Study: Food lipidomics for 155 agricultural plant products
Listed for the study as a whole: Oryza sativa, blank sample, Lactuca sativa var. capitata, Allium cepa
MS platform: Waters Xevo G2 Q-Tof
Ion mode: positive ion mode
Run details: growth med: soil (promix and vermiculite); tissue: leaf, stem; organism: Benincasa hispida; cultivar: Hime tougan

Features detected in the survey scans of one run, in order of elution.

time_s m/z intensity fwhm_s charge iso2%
15 441.115 2.4e4 5 1 -
15 314.063 9.0e3 5 - -
15 457.112 2.5e3 7 - -
15 395.078 1.9e3 5 - -
16 181.049 2.9e4 7 1 2
16 163.039 7.9e3 7 1 -
16 455.133 4.7e3 7 - -
16 420.185 3.3e3 7 1 -
16 212.118 3.2e3 6 - -
16 138.055 2.2e3 7 - -
17 291.047 3.8e4 7 - -
17 381.058 2.1e4 8 1 10
17 189.040 4.2e3 6 - -
17 293.047 3.4e3 7 - -
17 263.015 2.0e3 7 - -
19 165.102 6.0e3 6 1 -
19 275.073 4.0e3 6 - -
19 217.070 2.7e3 6 - -
20 202.123 6.7e3 3 - -
20 203.122 4.2e3 5 1 -
20 707.180 2.5e3 10 1 -
21 365.084 6.1e3 10 1 -
22 247.060 4.2e3 8 - -
22 225.138 2.1e3 6 - -
23 217.050 1.2e4 6 - -
23 171.149 2.4e3 7 - -
24 218.053 2.3e3 5 - -
29 283.155 2.8e3 6 1 -
30 199.181 2.7e3 6 - -
33 215.158 2.2e3 7 - -
38 269.200 4.3e4 8 1 -
38 225.196 5.4e3 10 - -
38 185.107 1.9e3 8 - -
46 227.064 6.5e3 8 1 -
47 218.154 3.1e3 7 - -
47 270.202 2.5e3 3 - -
48 267.185 7.6e4 7 - -
48 268.190 3.2e4 7 - -
55 293.212 2.5e3 6 - -
56 324.236 3.9e3 9 - -
57 435.294 2.8e3 8 - -
61 452.321 2.2e4 8 1 6
73 277.217 3.6e3 7 - -
75 699.358 2.0e3 7 - -
76 694.399 5.6e3 6 - -
76 105.002 3.2e3 6 - -
76 235.047 2.0e3 6 - -
77 161.064 3.6e3 6 - -
77 310.124 2.1e3 3 - -
77 695.409 2.0e3 4 1 -
78 309.119 1.2e4 6 1 -
80 149.025 5.0e3 6 - -
80 316.285 3.1e3 7 - -
80 279.160 2.1e3 3 - -
81 518.323 4.5e3 6 - -
87 518.321 2.3e3 4 - -
90 560.374 2.1e3 8 - -
92 353.268 6.5e4 6 1 3
92 532.347 5.4e4 6 1 6
92 497.310 2.2e4 6 1 -
92 335.258 8.0e3 6 1 -
92 515.320 6.8e3 6 1 -
92 546.362 5.5e3 8 1 -
92 574.386 4.3e3 5 - -
92 573.373 3.1e3 6 - -
92 243.210 2.2e3 8 1 -
92 318.300 1.9e3 5 - -
93 533.348 1.7e4 5 1 -
93 537.302 9.6e3 8 1 4
93 1051.614 9.5e3 6 1 25
93 261.222 9.2e3 6 - -
93 243.214 2.3e3 7 1 -
93 832.612 2.1e3 5 1 -
93 553.278 2.1e3 6 - -
98 520.339 1.1e4 6 1 -
100 478.290 1.8e3 4 - -
103 228.233 2.2e3 1 - -
105 302.304 3.0e3 5 - -
105 1033.577 2.7e3 3 - -
106 1033.320 2.7e3 3 - -
108 274.159 7.7e3 4 1 -
109 545.345 3.2e3 4 - -
110 355.285 2.8e3 3 1 -
110 532.353 2.0e3 4 1 -
110 534.364 2.0e3 4 1 -
110 504.322 1.4e4 4 1 -
110 487.295 5.9e3 4 - -
110 546.362 3.4e3 4 - -
110 545.351 2.8e3 3 - -
110 488.305 2.0e3 4 1 -
112 228.232 9.7e3 4 1 -
116 344.315 1.9e3 3 - -
116 496.338 5.5e3 4 1 -
118 1033.560 1.9e3 1 - -
118 522.355 1.9e3 3 - -
119 1032.814 3.9e3 4 - -
119 1377.747 3.6e3 3 1 -
120 1033.318 1.2e4 4 2 -
120 1033.068 1.2e4 3 2 -
120 1377.094 3.0e3 4 3 -
